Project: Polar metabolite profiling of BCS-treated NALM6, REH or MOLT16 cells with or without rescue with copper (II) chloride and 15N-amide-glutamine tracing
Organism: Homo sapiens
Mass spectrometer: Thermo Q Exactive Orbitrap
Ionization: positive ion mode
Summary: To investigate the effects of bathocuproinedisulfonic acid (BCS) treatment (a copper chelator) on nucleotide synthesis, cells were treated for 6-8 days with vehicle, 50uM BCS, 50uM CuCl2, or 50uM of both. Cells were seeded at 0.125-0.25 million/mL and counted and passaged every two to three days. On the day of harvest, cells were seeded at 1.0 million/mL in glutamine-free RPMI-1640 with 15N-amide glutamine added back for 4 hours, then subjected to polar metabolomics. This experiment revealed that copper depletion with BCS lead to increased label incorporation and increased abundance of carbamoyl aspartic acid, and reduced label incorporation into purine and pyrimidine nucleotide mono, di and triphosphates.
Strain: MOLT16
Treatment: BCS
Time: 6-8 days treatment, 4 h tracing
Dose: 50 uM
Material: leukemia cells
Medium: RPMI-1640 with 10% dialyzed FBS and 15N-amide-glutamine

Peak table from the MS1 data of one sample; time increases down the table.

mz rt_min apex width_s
492.008 10.53 7.2e4 6
246.984 10.55 6.9e5 19
187.021 10.55 2.0e5 9
220.004 10.55 1.8e5 22
439.019 10.55 1.7e5 10
264.070 10.58 5.0e5 32
244.045 10.58 3.8e5 12
332.060 10.58 3.0e5 32
301.052 10.58 1.8e5 31
461.015 10.58 1.5e5 12
166.079 10.58 1.2e5 15
392.080 10.58 1.2e5 13
164.085 10.58 1.1e5 28
245.112 10.58 1.1e5 13
287.038 10.58 1.0e5 25
290.049 10.58 1.0e5 18
319.160 10.58 8.6e4 7
388.086 10.58 8.4e4 83
394.096 10.58 7.7e4 25
390.063 10.60 4.4e5 21
209.003 10.60 3.2e5 28
359.068 10.60 2.9e5 13
248.087 10.60 2.1e5 13
333.104 10.60 1.8e5 12
475.094 10.60 1.7e5 38
329.047 10.60 1.6e5 54
394.011 10.60 1.2e5 18
342.101 10.60 1.2e5 16
461.358 10.60 1.0e5 139
391.085 10.60 8.8e4 10
128.071 10.60 8.4e4 36
269.099 10.63 6.0e5 288
201.051 10.63 2.5e5 12
243.026 10.63 2.3e5 10
357.054 10.63 1.2e5 7
150.128 10.63 1.1e5 152
128.144 10.63 1.0e5 143
371.128 10.63 1.0e5 15
229.199 10.63 8.6e4 429
174.998 10.63 8.2e4 24
171.040 10.63 8.0e4 7
241.985 10.63 7.3e4 9
196.082 10.63 6.5e4 12
406.037 10.63 5.9e4 10
251.087 10.65 5.9e5 6
339.102 10.65 5.7e5 25
232.081 10.65 5.5e5 6
319.075 10.65 5.0e5 9
335.072 10.65 4.5e5 10
364.097 10.65 4.3e5 6
295.112 10.65 2.8e5 24
246.060 10.65 2.8e5 15
277.102 10.65 2.8e5 7
283.018 10.65 2.6e5 13
344.057 10.65 2.5e5 27
362.068 10.65 2.2e5 40
405.112 10.65 1.4e5 16
721.504 10.65 1.2e5 122
195.077 10.65 1.2e5 15
167.045 10.65 1.0e5 13
160.133 10.65 8.2e4 476
433.094 10.65 7.9e4 31
426.123 10.65 6.0e4 40
347.057 10.68 4.1e5 19
375.088 10.68 2.2e5 25
390.102 10.68 2.0e5 16
194.118 10.68 1.0e5 441
237.108 10.68 1.0e5 28
134.118 10.68 9.3e4 25
599.003 10.68 8.9e4 25
431.078 10.68 8.6e4 18
198.040 10.68 7.6e4 13
145.050 10.68 6.5e4 12
414.977 10.68 6.1e4 19
317.046 10.70 2.3e5 21
626.117 10.70 1.0e5 13
338.341 10.70 7.7e4 145
125.084 10.75 7.7e5 13
179.093 10.75 5.1e5 13
196.120 10.75 3.7e5 13
123.079 10.75 3.0e5 15
178.109 10.75 2.8e5 13
112.051 10.75 2.2e5 6
112.087 10.75 2.1e5 22
122.072 10.75 2.1e5 13
138.103 10.75 1.7e5 13
167.093 10.75 1.6e5 13
128.118 10.75 1.5e5 13
126.094 10.75 1.3e5 12
155.093 10.75 1.3e5 12
195.135 10.75 1.3e5 13
126.066 10.75 1.3e5 22
154.098 10.75 9.1e4 13
115.050 10.75 9.0e4 15
181.109 10.75 8.4e4 12
161.082 10.75 7.8e4 13
166.098 10.75 7.2e4 13
232.042 10.78 5.8e5 40
295.076 10.78 4.2e5 13
262.049 10.78 4.1e5 25
598.000 10.78 3.6e5 33
306.081 10.78 3.3e5 33
342.041 10.78 3.2e5 31
214.032 10.78 3.1e5 25
360.053 10.78 2.1e5 33
307.025 10.78 1.2e5 10
421.074 10.78 8.9e4 9
333.065 10.78 6.3e4 7
289.247 10.78 6.0e4 18
447.066 10.80 7.6e5 12
369.052 10.80 7.4e5 13
203.053 10.80 6.9e5 9
324.058 10.80 4.0e5 12
448.063 10.80 2.1e5 12
244.079 10.80 2.0e5 9
234.077 10.80 1.9e5 31
517.130 10.80 1.6e5 34
146.165 10.80 1.6e5 34
281.029 10.80 1.4e5 10
346.039 10.80 1.2e5 12
469.049 10.80 1.1e5 10
245.026 10.80 1.1e5 13
448.106 10.80 9.3e4 13
358.074 10.80 8.6e4 25
325.054 10.80 8.1e4 7
244.066 10.80 7.7e4 7
205.086 10.80 7.4e4 25
82.014 10.80 6.4e4 13
166.109 10.83 1.7e5 13
115.123 10.83 1.2e5 30
202.109 10.83 1.2e5 13
119.090 10.83 7.5e4 9
289.066 10.85 1.1e5 40
260.037 10.85 7.9e4 10
322.112 10.85 6.1e4 15
273.036 10.87 5.9e5 18
313.028 10.87 2.4e5 16
150.998 10.87 1.6e5 15
345.041 10.87 1.5e5 22
124.094 10.87 1.5e5 13
164.103 10.90 2.8e5 10
277.102 10.90 2.4e5 10
299.036 10.90 1.3e5 13
319.084 10.90 1.2e5 18
124.092 10.92 3.2e5 12
167.082 10.92 2.3e5 538
444.379 10.92 1.3e5 191
161.056 10.92 1.2e5 30
457.303 10.92 1.0e5 67
302.242 10.92 9.3e4 28
281.139 10.92 6.4e4 7
141.139 10.92 6.3e4 22
722.506 10.92 6.1e4 13
385.084 10.92 6.1e4 7
484.129 10.97 3.4e5 24
377.081 10.97 2.6e5 22
277.054 10.97 1.1e5 15
467.100 10.97 8.6e4 9
389.080 10.97 7.7e4 15
271.042 10.97 6.5e4 12
243.061 10.97 6.3e4 10
236.076 11.00 5.5e5 18
261.071 11.00 5.2e5 21
385.036 11.00 2.3e5 15
346.075 11.00 1.3e5 39
421.107 11.00 8.8e4 46
268.966 11.00 8.2e4 9
309.100 11.00 6.2e4 6
274.055 11.02 2.4e5 15
313.066 11.02 1.2e5 19
251.185 11.02 1.2e5 38
363.102 11.02 9.0e4 15
215.067 11.02 7.3e4 29
190.071 11.02 6.9e4 18
149.071 11.02 6.8e4 15
268.102 11.02 6.3e4 18
363.054 11.05 3.8e5 18
222.061 11.05 2.0e5 21
426.067 11.05 1.5e5 16
343.038 11.05 1.4e5 25
424.108 11.05 1.3e5 28
81.998 11.05 1.1e5 12
444.078 11.05 1.1e5 24
611.022 11.05 8.9e4 19
123.100 11.05 7.4e4 172
553.949 11.05 6.6e4 10
275.039 11.07 3.9e5 15
282.081 11.07 2.0e5 22
194.085 11.07 1.1e5 47
259.055 11.07 9.4e4 12
219.050 11.07 7.7e4 7
364.086 11.07 7.4e4 15
196.061 11.07 7.1e4 19
739.024 11.07 7.0e4 7
259.044 11.07 6.4e4 15
243.049 11.07 6.3e4 10
246.985 11.10 7.1e5 21
304.065 11.10 5.7e5 18
320.060 11.10 5.4e5 22
180.051 11.10 3.4e5 12
627.946 11.10 2.9e5 18
214.091 11.10 2.9e5 68
448.120 11.10 2.5e5 18
252.071 11.10 2.4e5 18
335.059 11.10 1.7e5 18
461.103 11.10 1.7e5 12
200.041 11.10 1.5e5 22
370.096 11.10 1.5e5 34
191.019 11.10 1.4e5 13
167.034 11.10 1.2e5 18
331.076 11.10 1.1e5 21
170.118 11.10 1.1e5 518
97.027 11.10 1.0e5 18
308.060 11.10 9.3e4 32
545.961 11.10 9.1e4 22
454.997 11.10 8.0e4 22
216.018 11.10 8.0e4 13
396.093 11.10 7.6e4 15
263.076 11.10 7.3e4 37
169.014 11.10 7.3e4 7
186.040 11.10 6.1e4 9
214.180 11.10 5.5e4 33
589.009 11.12 6.7e5 18
759.970 11.12 6.0e5 18
589.043 11.12 4.0e5 16
437.091 11.12 3.3e5 30
551.954 11.12 2.8e5 21
547.001 11.12 2.7e5 16
303.081 11.12 2.5e5 19
441.066 11.12 2.3e5 18
567.060 11.12 2.0e5 12
81.999 11.12 1.7e5 10
476.102 11.12 1.6e5 12
746.096 11.12 1.3e5 15
761.967 11.12 1.3e5 18
479.114 11.12 1.2e5 16
525.030 11.12 1.1e5 13
376.086 11.12 1.0e5 19
380.081 11.12 8.3e4 10
113.023 11.12 8.0e4 25
200.056 11.12 7.7e4 21
439.019 11.12 7.1e4 15
414.059 11.12 7.1e4 12
409.107 11.12 6.8e4 19
242.175 11.12 6.7e4 6
182.045 11.12 6.3e4 18
180.045 11.12 5.5e4 16
753.965 11.15 2.1e5 16
97.029 11.15 1.7e5 13
912.002 11.15 1.4e5 12
567.968 11.15 1.4e5 25
745.990 11.15 9.8e4 21
241.067 11.15 8.2e4 12
850.017 11.15 8.0e4 10
476.034 11.15 7.8e4 19
229.034 11.15 7.6e4 13
127.039 11.15 7.5e4 9
396.112 11.15 6.6e4 12
449.104 11.15 6.5e4 15
272.039 11.15 5.6e4 12
314.107 11.17 3.2e5 24
277.066 11.17 2.1e5 25
261.060 11.17 2.0e5 18
305.049 11.17 1.6e5 21
287.039 11.17 1.4e5 18
268.066 11.17 1.2e5 12
426.990 11.17 1.2e5 26
279.070 11.17 1.1e5 21
97.991 11.17 9.1e4 29
137.059 11.17 7.9e4 35
775.946 11.17 7.3e4 13
155.034 11.17 7.0e4 12
416.081 11.17 6.3e4 16
352.320 11.17 5.7e4 19
760.972 11.19 1.8e5 21
591.006 11.19 1.6e5 18
628.948 11.19 7.8e4 12
158.027 11.19 7.0e4 10
227.223 11.19 6.6e4 62
302.048 11.19 6.4e4 22
209.154 11.19 6.2e4 81
81.045 11.22 6.3e5 6
450.018 11.22 8.1e4 31
552.958 11.22 8.0e4 12
629.943 11.22 6.4e4 7
176.038 11.24 3.5e5 13
280.065 11.24 1.9e5 28
254.086 11.24 7.6e4 52
317.060 11.24 5.9e4 9
447.018 11.27 4.1e5 40
364.065 11.27 1.8e5 15
348.091 11.27 1.4e5 26
281.098 11.27 9.8e4 39
438.123 11.27 9.2e4 25
213.087 11.27 7.5e4 18
504.111 11.27 6.8e4 24
327.031 11.27 6.8e4 10
205.155 11.27 6.5e4 19
168.029 11.27 5.9e4 40
251.087 11.29 2.8e5 24
335.071 11.29 1.3e5 18
680.474 11.29 1.3e5 96
198.186 11.29 1.1e5 512
309.226 11.29 9.9e4 500
359.069 11.29 8.7e4 34
333.057 11.29 8.4e4 15
312.114 11.29 6.2e4 124
118.065 11.29 6.1e4 197
706.012 11.32 3.8e5 12
354.089 11.32 2.7e5 10
382.077 11.32 2.1e5 24
387.064 11.32 1.1e5 50
164.128 11.32 8.8e4 42
744.080 11.32 8.2e4 7
202.181 11.32 7.3e4 484
160.037 11.34 7.8e5 12
116.034 11.34 6.6e5 13
353.093 11.34 5.2e5 9
74.024 11.34 3.8e5 12
156.027 11.34 3.6e5 13
375.074 11.34 2.5e5 9
222.109 11.34 2.0e5 13
376.071 11.34 1.5e5 9
441.079 11.34 1.3e5 36
157.061 11.34 1.2e5 15
446.021 11.34 1.2e5 37
142.123 11.34 1.0e5 440
313.142 11.34 8.8e4 503
132.042 11.34 8.6e4 10
70.029 11.34 7.6e4 9
114.055 11.34 7.0e4 19
434.105 11.34 6.5e4 7
397.164 11.34 6.4e4 13
284.294 11.34 5.8e4 239
279.092 11.34 5.5e4 9
215.007 11.37 3.9e5 13
469.000 11.37 1.3e5 34
231.097 11.37 1.2e5 19
128.071 11.37 7.9e4 114
727.995 11.37 7.2e4 10
429.036 11.39 1.7e5 13
216.004 11.39 1.4e5 13
461.016 11.39 1.0e5 28
119.090 11.39 7.7e4 460
164.144 11.39 6.2e4 130
221.015 11.39 6.1e4 7
391.043 11.42 2.8e5 15
375.113 11.42 2.2e5 12
269.037 11.42 1.4e5 13
234.041 11.42 1.4e5 49
211.034 11.42 6.8e4 27
205.082 11.42 6.7e4 9
209.004 11.42 5.7e4 15
211.170 11.42 5.7e4 154
277.102 11.44 4.0e5 13
360.113 11.44 3.2e5 15
307.065 11.44 2.0e5 16
243.049 11.44 8.4e4 13
202.035 11.44 8.3e4 19
315.081 11.44 5.5e4 34
365.068 11.46 4.5e5 15
395.996 11.46 1.1e5 37
350.155 11.49 1.7e5 12
484.277 11.49 1.4e5 18
446.034 11.49 1.3e5 31
381.042 11.49 1.0e5 13
470.113 11.49 1.0e5 56
375.052 11.49 8.4e4 39
448.022 11.49 6.5e4 21
287.087 11.49 6.3e4 9
263.087 11.51 3.0e5 12
131.047 11.51 2.5e5 34
343.052 11.51 1.7e5 13
262.056 11.51 1.4e5 37
187.001 11.51 6.0e4 12
404.024 11.54 1.5e5 19
295.050 11.54 6.6e4 12
252.993 11.56 6.7e5 31
329.045 11.56 2.3e5 45
290.145 11.56 1.3e5 15
475.069 11.56 9.8e4 18
312.018 11.56 8.3e4 54
163.072 11.56 6.7e4 43
308.988 11.56 5.4e4 13
207.061 11.59 4.9e5 48
462.992 11.59 2.0e5 37
645.129 11.59 1.5e5 16
268.966 11.59 1.1e5 30
408.005 11.59 1.0e5 33
303.031 11.59 9.3e4 19
251.068 11.59 8.5e4 49
162.998 11.59 7.6e4 21
297.039 11.59 7.1e4 15
236.124 11.59 6.4e4 21
498.972 11.59 5.6e4 10
334.076 11.61 5.1e5 27
482.997 11.61 3.0e5 21
334.984 11.61 2.0e5 25
451.119 11.61 1.3e5 21
448.120 11.61 1.2e5 21
